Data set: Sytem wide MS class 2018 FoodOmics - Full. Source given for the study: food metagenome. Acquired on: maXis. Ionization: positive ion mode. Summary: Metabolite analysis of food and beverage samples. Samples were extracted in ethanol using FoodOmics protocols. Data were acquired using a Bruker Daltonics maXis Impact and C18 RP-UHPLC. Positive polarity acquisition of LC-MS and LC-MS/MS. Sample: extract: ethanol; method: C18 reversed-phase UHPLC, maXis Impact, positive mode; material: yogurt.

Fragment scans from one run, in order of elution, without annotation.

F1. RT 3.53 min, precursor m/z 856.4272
(155.0783,46)
(186.1206,76)
(214.1153,53)
(256.1252,34)
(284.1190,467)
(285.1226,77)
(369.2077,152)
(370.2115,34)
(397.2021,464)
(398.2044,99)
(468.2744,58)
(496.2682,223)
(497.2288,59)
(497.2702,77)
(610.3093,116)
(611.3122,55)
(625.3130,35)
(643.3192,999)
(644.3230,366)
(645.3240,65)
(709.3763,80)
(710.3774,33)
(854.4608,97)
(856.4269,221)

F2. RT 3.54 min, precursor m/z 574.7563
(86.0954,198)
(128.1031,52)
(129.1022,59)
(130.0840,77)
(136.0732,89)
(147.1106,120)
(173.1257,999)
(174.1295,114)
(198.0838,85)
(201.1212,158)
(226.0776,95)
(237.1197,78)
(292.1578,37)
(310.0987,52)
(310.1715,163)
(311.1693,61)
(327.1270,53)
(338.0944,39)
(355.1178,75)
(410.1594,43)
(411.2166,107)
(412.2222,45)
(425.7129,39)
(426.2136,47)
(428.1720,34)
(438.1551,64)
(456.1649,51)
(522.2468,33)
(540.2599,50)
(541.2579,40)

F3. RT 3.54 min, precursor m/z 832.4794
(115.0848,16)
(129.1008,14)
(147.1105,33)
(185.1254,18)
(198.1205,43)
(226.1146,283)
(227.1192,29)
(243.1398,24)
(249.1534,15)
(260.1916,33)
(361.1816,42)
(389.1757,250)
(390.1768,60)
(410.2318,45)
(423.2538,128)
(424.2559,39)
(460.2149,20)
(474.2640,36)
(475.2679,18)
(502.2568,92)
(503.2603,25)
(534.2837,19)
(545.3001,25)
(551.3115,25)
(573.2950,91)
(574.2966,37)
(630.3464,14)
(631.3434,14)
(648.3613,444)
(649.3647,187)
(650.3681,32)
(658.3870,14)
(686.3781,40)
(687.3856,21)
(761.4442,16)
(832.4783,999)

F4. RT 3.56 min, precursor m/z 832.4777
(70.0673,20)
(115.0843,26)
(129.1036,27)
(147.1088,27)
(157.1285,26)
(185.1290,24)
(198.1184,38)
(226.1143,333)
(227.1179,65)
(249.1533,20)
(297.1489,19)
(361.1812,60)
(389.1750,255)
(390.1749,54)
(391.1790,26)
(406.2114,22)
(410.2348,62)
(423.2545,150)
(424.2554,43)
(474.2623,47)
(475.2706,27)
(502.2553,87)
(503.2404,20)
(545.2955,52)
(573.2896,69)
(574.2938,48)
(613.3250,23)
(631.3467,19)
(648.3593,538)
(649.3652,172)
(650.3703,30)
(651.3701,20)
(686.3763,47)
(687.3787,20)
(829.0106,18)
(832.4769,999)

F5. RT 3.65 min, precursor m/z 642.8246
(70.0654,95)
(72.0822,59)
(86.0947,48)
(104.0522,111)
(110.0697,41)
(127.0845,113)
(129.1033,80)
(148.0609,72)
(155.0809,185)
(171.0746,46)
(187.1072,85)
(199.1795,55)
(201.1235,71)
(205.0838,105)
(212.1061,51)
(215.1019,96)
(217.1175,174)
(241.1294,63)
(244.1274,146)
(248.1587,55)
(284.1274,53)
(301.1194,55)
(302.1346,999)
(303.1364,205)
(314.1673,175)
(315.1751,55)
(382.2127,42)
(383.2113,41)
(385.7030,41)
(395.2261,91)
(398.2515,53)
(401.2037,50)
(417.1959,45)
(426.2320,53)
(629.3224,65)
(640.0262,56)

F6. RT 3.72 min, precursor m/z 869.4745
(115.0873,74)
(198.1236,107)
(226.1190,662)
(227.1176,69)
(229.1177,86)
(243.1465,70)
(246.1445,73)
(327.1654,82)
(338.1356,72)
(355.1619,988)
(356.1651,243)
(357.1735,84)
(372.1905,63)
(426.2357,173)
(454.2306,817)
(455.2345,195)
(474.2549,63)
(511.2546,84)
(525.2662,312)
(526.2704,136)
(539.3221,96)
(567.3162,357)
(568.3151,94)
(596.3409,178)
(597.3348,88)
(624.3355,701)
(625.3394,238)
(682.3367,189)
(683.3438,70)
(699.3681,999)
(700.3719,371)
(701.3701,89)
(709.4234,124)
(737.4199,343)
(738.4250,176)
(869.4743,850)

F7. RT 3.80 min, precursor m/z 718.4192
(70.0663,53)
(86.0973,42)
(130.0498,45)
(147.0757,176)
(169.1331,336)
(170.1346,44)
(185.1648,227)
(197.1284,181)
(198.1250,47)
(213.1596,144)
(226.1175,153)
(227.1030,47)
(233.1282,48)
(244.1291,999)
(245.1326,130)
(261.1239,51)
(310.2134,111)
(354.2128,155)
(356.1927,43)
(407.1948,39)
(407.2395,41)
(425.2504,139)
(426.2534,42)
(455.2635,36)
(496.3257,43)
(504.2447,161)
(505.2484,46)
(514.2825,171)
(514.7825,101)
(524.3186,205)
(525.3233,59)
(612.3427,97)
(612.8444,115)
(613.3456,48)
(621.3691,79)
(622.3738,38)

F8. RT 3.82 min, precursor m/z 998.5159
(115.0879,58)
(226.1187,283)
(262.1032,53)
(355.1612,592)
(356.1619,122)
(357.1720,49)
(372.1877,60)
(426.2341,109)
(454.2303,621)
(455.2314,133)
(497.2706,55)
(525.2668,293)
(526.2702,87)
(567.3141,222)
(568.3155,62)
(596.3367,179)
(597.3451,63)
(603.3026,54)
(607.3166,48)
(624.3353,585)
(625.3407,182)
(626.3498,57)
(681.3563,55)
(709.4233,67)
(710.4334,52)
(737.4190,335)
(738.4196,156)
(811.3865,64)
(828.4091,606)
(829.4114,300)
(830.4100,82)
(851.4588,104)
(852.4604,61)
(981.4873,124)
(982.4883,76)
(998.5173,999)

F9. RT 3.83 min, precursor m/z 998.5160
(115.0875,69)
(226.1195,253)
(355.1603,642)
(356.1666,119)
(357.1740,62)
(372.1886,78)
(396.2228,55)
(426.2376,87)
(454.2299,554)
(455.2323,200)
(474.2552,56)
(525.2664,358)
(526.2708,78)
(539.3190,66)
(567.3137,283)
(568.3217,57)
(596.3445,135)
(607.3075,59)
(624.3337,646)
(625.3322,262)
(626.3396,59)
(681.3562,102)
(709.4255,118)
(737.4167,444)
(738.4196,168)
(811.3751,70)
(828.4095,630)
(829.4170,297)
(830.4093,86)
(834.4328,78)
(851.4556,57)
(851.4855,77)
(852.4731,96)
(981.4946,128)
(982.4946,106)
(998.5141,999)

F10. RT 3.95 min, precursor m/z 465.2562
(84.0834,77)
(86.0981,269)
(129.0679,58)
(129.1037,158)
(138.0937,54)
(141.1032,186)
(147.0783,63)
(156.1034,213)
(163.0863,70)
(175.1196,356)
(181.0976,98)
(183.1139,122)
(184.0964,57)
(185.1668,107)
(195.1150,62)
(196.1083,241)
(197.1299,62)
(198.1264,138)
(201.1243,999)
(202.1281,116)
(213.1592,93)
(214.1572,79)
(226.1187,233)
(229.1194,56)
(240.1338,55)
(258.1103,129)
(271.1786,193)
(288.2029,145)
(309.1560,90)
(327.1656,127)
(337.1510,90)
(355.1637,84)
(370.2466,55)
(371.1924,55)
(387.2737,217)
(388.2807,64)

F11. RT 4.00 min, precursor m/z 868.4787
(147.0766,103)
(169.1317,61)
(185.1628,84)
(213.1588,63)
(226.1210,139)
(227.1021,87)
(244.1274,999)
(245.1276,102)
(293.1516,57)
(293.1860,39)
(300.1886,78)
(354.2126,52)
(425.2597,41)
(502.2866,39)
(504.2428,175)
(514.2773,62)
(514.7819,43)
(520.2709,157)
(521.2758,60)
(526.2999,42)
(796.7891,41)
(820.3992,40)
(850.4714,49)

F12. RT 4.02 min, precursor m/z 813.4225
(86.0970,100)
(148.0602,129)
(155.0815,192)
(185.1647,97)
(213.1600,103)
(244.1294,198)
(247.1288,347)
(256.1286,153)
(284.1237,999)
(285.1268,130)
(360.2127,50)
(369.2135,218)
(370.2163,58)
(383.1915,52)
(397.2079,432)
(398.2111,105)
(442.7264,68)
(468.2810,59)
(492.2608,107)
(492.7636,62)
(496.2766,229)
(497.2813,62)
(528.2777,55)
(625.3149,52)
(633.8213,105)
(634.3225,92)
(643.3295,621)
(644.3327,218)
(645.3341,52)
(657.3195,123)
(690.3627,123)
(690.8638,103)
(691.3642,49)
(740.3965,55)
(742.4023,56)
(770.4038,76)

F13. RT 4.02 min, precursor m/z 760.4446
(86.0969,46)
(129.1021,60)
(147.0754,177)
(169.1332,48)
(173.1276,31)
(185.1648,282)
(186.1687,33)
(197.1288,37)
(198.1233,38)
(201.1229,56)
(213.1596,180)
(216.0972,32)
(216.1341,36)
(226.1181,126)
(227.1033,60)
(233.1276,47)
(244.1288,999)
(245.1319,113)
(261.1227,36)
(282.1815,69)
(300.1913,97)
(354.2142,111)
(395.2665,33)
(407.1914,37)
(425.2505,75)
(496.3220,32)
(504.2456,120)
(505.2487,36)
(514.2823,91)
(514.7854,48)
(524.3185,151)
(525.3234,54)
(577.3536,38)
(621.3714,39)
(720.4387,40)
(730.4102,34)

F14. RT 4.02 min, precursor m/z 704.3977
(70.0661,35)
(115.0864,120)
(132.1016,53)
(136.0756,49)
(157.1323,60)
(198.1232,233)
(226.1182,999)
(227.1216,125)
(264.1331,38)
(292.1312,38)
(295.1646,64)
(361.1882,34)
(389.1817,282)
(390.1857,67)
(405.2137,69)
(406.2027,32)
(410.2414,43)
(423.2235,72)
(503.2504,114)
(504.2545,35)
(520.2759,815)
(521.2789,262)
(522.2787,44)
(573.3038,48)
(704.3984,32)

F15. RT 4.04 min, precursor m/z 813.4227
(86.0978,78)
(148.0602,145)
(155.0818,189)
(185.1654,101)
(213.1587,82)
(243.1349,51)
(244.1279,109)
(247.1287,318)
(248.1321,52)
(256.1286,140)
(284.1241,999)
(285.1272,163)
(360.2144,63)
(369.2140,216)
(370.2151,55)
(397.2081,415)
(398.2129,96)
(442.7276,72)
(468.2839,43)
(492.2603,79)
(492.7645,47)
(496.2759,189)
(497.2784,42)
(528.2783,65)
(625.3148,57)
(633.8239,109)
(634.3205,86)
(643.3316,551)
(644.3348,187)
(645.3376,56)
(657.3218,98)
(690.3627,117)
(690.8648,77)
(691.3663,49)
(740.3972,42)
(770.4044,81)

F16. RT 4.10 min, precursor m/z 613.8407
(70.0658,84)
(72.0827,63)
(120.0777,63)
(126.0541,82)
(129.1015,199)
(154.0499,97)
(157.0973,122)
(157.1335,104)
(171.0751,95)
(185.0927,44)
(187.0726,73)
(189.0853,391)
(190.0906,78)
(217.0817,606)
(226.1184,51)
(228.1336,62)
(244.1301,74)
(256.0930,70)
(274.1030,728)
(275.1037,67)
(308.1718,197)
(309.1723,55)
(325.1975,105)
(345.1783,278)
(373.1737,118)
(379.2368,55)
(387.2754,63)
(398.2022,50)
(417.2216,47)
(426.2033,65)
(442.2787,104)
(444.1999,84)
(538.3316,71)
(555.3627,999)
(556.3662,284)
(557.3633,85)

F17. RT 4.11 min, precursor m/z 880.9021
(141.1027,112)
(169.0969,125)
(183.1495,107)
(202.0820,145)
(212.1025,289)
(217.0819,162)
(235.0924,440)
(309.1578,102)
(331.1255,217)
(332.1103,171)
(349.1347,343)
(388.1437,133)
(419.1945,118)
(422.2399,142)
(475.1783,169)
(516.2113,116)
(534.2184,342)
(565.2092,115)
(587.2432,119)
(604.2235,159)
(605.2123,279)
(605.2545,517)
(606.2124,102)
(606.2616,154)
(622.2299,420)
(623.2350,117)
(647.3000,172)
(690.3500,250)
(691.3488,145)
(700.3254,169)
(718.3405,999)
(719.3469,425)
(720.3422,130)
(832.3686,516)
(833.3754,243)
(872.8905,104)

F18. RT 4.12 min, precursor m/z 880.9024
(141.1026,123)
(148.0607,145)
(169.0965,152)
(183.1494,277)
(185.0911,128)
(202.0816,230)
(211.1423,127)
(212.1029,394)
(217.0811,190)
(235.0925,505)
(256.1259,153)
(331.1266,386)
(332.1082,171)
(349.1375,319)
(375.2055,151)
(388.1472,139)
(415.2374,121)
(422.2385,193)
(475.1780,251)
(478.1801,137)
(534.2200,301)
(587.2403,205)
(605.2163,234)
(605.2568,537)
(606.2562,225)
(622.2336,426)
(623.2366,133)
(690.3460,380)
(691.3451,135)
(700.3298,140)
(718.3406,999)
(719.3411,406)
(807.3735,134)
(832.3691,567)
(833.3689,230)
(872.3899,154)

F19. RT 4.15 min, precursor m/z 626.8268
(120.0815,440)
(129.1021,297)
(147.1130,231)
(150.0901,273)
(170.0806,427)
(180.1013,211)
(188.0936,193)
(198.1112,332)
(199.1090,288)
(204.1344,717)
(216.1228,992)
(217.1320,835)
(221.1280,617)
(223.1428,364)
(227.1011,824)
(234.1335,411)
(245.1278,540)
(249.1225,363)
(251.1384,270)
(269.1491,712)
(279.1344,470)
(287.1601,258)
(297.1461,429)
(326.1694,845)
(351.2029,594)
(374.1718,219)
(460.7462,301)
(471.2223,238)
(473.2379,175)
(584.8043,372)
(585.3068,301)
(599.8079,219)
(600.3087,260)
(623.0326,490)
(624.0339,999)
(625.0394,189)

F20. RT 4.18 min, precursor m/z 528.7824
(72.0818,43)
(86.0971,80)
(102.0553,39)
(127.0863,163)
(132.1018,200)
(141.1022,164)
(155.0809,348)
(169.0973,144)
(173.1276,70)
(186.1234,562)
(187.0707,41)
(187.1267,63)
(189.0863,32)
(197.1281,33)
(201.1242,57)
(214.1180,81)
(219.1335,199)
(229.1183,53)
(243.1348,43)
(256.1288,161)
(284.1240,999)
(285.1269,157)
(300.1552,56)
(369.2133,219)
(370.2162,55)
(397.2086,380)
(398.2116,88)
(468.2837,54)
(496.2766,111)
(497.2791,35)

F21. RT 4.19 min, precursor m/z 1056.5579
(155.0812,35)
(186.1240,57)
(214.1191,47)
(256.1290,37)
(284.1239,373)
(285.1263,45)
(369.2125,134)
(397.2086,441)
(398.2125,102)
(468.2848,56)
(496.2764,300)
(497.2361,94)
(497.2790,76)
(560.3278,39)
(582.3275,36)
(593.2926,30)
(610.3189,209)
(611.3203,70)
(625.3182,213)
(626.3229,61)
(709.3885,176)
(710.3898,89)
(712.3526,80)
(825.4349,40)
(838.4312,130)
(839.4329,78)
(843.4455,999)
(844.4482,459)
(845.4522,116)
(925.4625,78)
(926.4651,43)
(1056.5573,954)

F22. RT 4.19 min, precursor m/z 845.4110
(129.1017,101)
(183.1492,999)
(184.1520,175)
(185.0935,47)
(188.0693,205)
(205.0962,204)
(211.1447,757)
(212.1463,106)
(268.1644,105)
(318.1817,252)
(319.1842,60)
(342.1806,43)
(355.1963,60)
(397.2161,44)
(415.2328,810)
(416.2359,190)
(462.2333,54)
(484.2408,111)
(563.7797,45)
(598.2979,48)
(599.2968,63)
(600.2938,74)
(612.3068,59)
(669.3546,50)
(687.3320,63)
(705.8754,71)
(729.3735,62)
(729.8726,51)
(734.8608,47)
(743.3597,86)
(743.8651,116)
(744.3755,58)
(814.3494,50)
(836.9061,50)
(843.3727,78)
(845.4111,829)

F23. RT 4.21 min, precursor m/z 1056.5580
(186.1238,65)
(214.1185,51)
(256.1278,40)
(284.1244,369)
(285.1271,50)
(369.2125,123)
(370.2190,30)
(397.2079,457)
(398.2106,89)
(468.2798,50)
(496.2767,254)
(497.2369,66)
(497.2759,83)
(560.3314,34)
(582.3246,36)
(593.2944,34)
(610.3188,204)
(611.3224,50)
(625.3204,204)
(626.3215,78)
(709.3890,180)
(710.3881,79)
(712.3505,63)
(713.3546,31)
(825.4354,37)
(838.4304,126)
(839.4337,64)
(843.4459,999)
(844.4498,426)
(845.4511,112)
(925.4620,73)
(926.4620,42)
(1056.5571,815)

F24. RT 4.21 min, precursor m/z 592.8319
(136.0762,112)
(150.0905,273)
(164.1083,110)
(180.1030,86)
(198.1116,345)
(212.1279,674)
(213.1308,104)
(216.1228,999)
(217.1255,143)
(230.1383,227)
(233.1277,310)
(234.1330,476)
(235.1395,113)
(239.1487,70)
(261.1233,305)
(263.1402,78)
(263.1754,692)
(264.1767,128)
(265.1901,80)
(291.1713,125)
(293.1859,218)
(311.1970,871)
(312.2001,162)
(329.2069,142)
(339.1921,128)
(402.2175,70)
(405.7296,200)
(406.2333,118)
(434.2389,84)
(499.2687,134)
(516.2922,139)
(517.2955,82)
(550.3345,125)
(550.8105,105)
(551.3162,122)
(565.8164,91)

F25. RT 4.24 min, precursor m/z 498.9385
(70.0668,65)
(72.0823,34)
(84.0812,35)
(103.0531,39)
(120.0807,999)
(121.0835,109)
(129.1024,324)
(141.1016,112)
(169.0976,174)
(186.1239,183)
(199.1070,170)
(201.1241,39)
(217.1342,331)
(218.1367,56)
(219.1486,448)
(220.1523,73)
(227.1021,289)
(228.1056,41)
(240.1337,39)
(245.1281,130)
(247.1438,170)
(248.1475,45)
(258.1439,98)
(276.1552,57)
(315.1667,48)
(316.1664,47)
(318.1797,36)
(326.1709,136)
(333.1913,59)
(374.1710,64)
(404.2472,41)
(461.2735,120)
(462.2343,53)
(462.2740,35)
(467.2549,70)
(467.7595,56)

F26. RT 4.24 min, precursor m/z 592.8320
(136.0752,110)
(150.0900,139)
(164.1075,136)
(180.1026,125)
(182.1167,75)
(198.1128,440)
(212.1292,815)
(213.1293,102)
(216.1227,740)
(217.1282,121)
(230.1374,250)
(233.1287,268)
(234.1320,376)
(235.1398,102)
(239.1491,94)
(261.1233,324)
(263.1758,397)
(264.1769,76)
(265.1902,82)
(291.1673,73)
(293.1857,147)
(311.1973,999)
(312.1996,240)
(321.1813,83)
(329.2067,133)
(339.1894,143)
(360.1884,83)
(402.2126,81)
(405.7296,166)
(406.2308,77)
(434.2456,119)
(499.2656,94)
(516.2928,102)
(550.3340,76)
(551.3167,65)
(566.3147,80)

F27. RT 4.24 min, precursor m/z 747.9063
(70.0666,122)
(120.0805,504)
(129.1018,205)
(141.1039,100)
(169.0970,135)
(183.1500,193)
(196.0621,335)
(217.1331,400)
(219.1504,565)
(226.1545,262)
(227.1016,245)
(244.1278,228)
(245.1287,362)
(247.1443,409)
(259.0729,115)
(263.1389,999)
(264.1388,198)
(266.1150,115)
(277.0848,257)
(316.1669,111)
(318.1801,209)
(326.1711,281)
(341.1815,300)
(351.2036,238)
(374.1673,118)
(379.1989,105)
(467.2535,313)
(467.7539,114)
(540.7915,102)
(589.3182,296)
(589.8127,185)
(608.3458,167)
(624.8331,283)
(625.3329,135)
(633.3460,102)
(747.8983,270)

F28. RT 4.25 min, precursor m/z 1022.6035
(126.0531,13)
(233.1322,17)
(261.1189,12)
(360.1998,15)
(365.1060,15)
(499.2587,24)
(728.4444,27)
(729.4527,11)
(793.4210,14)
(1022.6020,999)

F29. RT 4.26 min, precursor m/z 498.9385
(70.0669,76)
(72.0815,47)
(103.0550,37)
(120.0807,999)
(121.0845,85)
(129.1018,268)
(141.1021,97)
(147.1119,35)
(169.0954,92)
(186.1251,105)
(187.1242,46)
(199.1072,158)
(217.1323,245)
(218.1375,33)
(219.1482,363)
(220.1481,41)
(227.1019,281)
(228.1112,58)
(245.1300,78)
(247.1433,149)
(258.1452,101)
(276.1558,35)
(300.1705,37)
(315.1690,57)
(316.1643,35)
(326.1704,112)
(333.1913,37)
(374.1691,42)
(404.2529,33)
(415.2282,35)
(445.2429,45)
(461.2707,102)
(462.2286,38)
(462.2746,49)
(467.2512,39)
(467.7556,48)

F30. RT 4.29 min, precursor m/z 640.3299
(70.0668,74)
(102.0550,41)
(103.0533,56)
(120.0807,999)
(121.0845,93)
(129.1033,111)
(141.1013,144)
(169.0976,189)
(185.0941,46)
(199.1072,178)
(201.1231,42)
(217.1335,321)
(219.1502,630)
(220.1521,147)
(227.1019,307)
(228.1032,67)
(245.1279,190)
(247.1428,425)
(248.1457,66)
(264.1200,50)
(297.1585,47)
(316.1630,63)
(318.1819,67)
(326.1718,160)
(327.1736,68)
(345.1851,54)
(354.2025,49)
(374.1734,51)
(445.2418,46)
(473.2371,50)
(555.7939,112)
(556.2965,122)
(556.7979,47)
(570.8001,94)
(571.3011,79)
(638.3596,57)
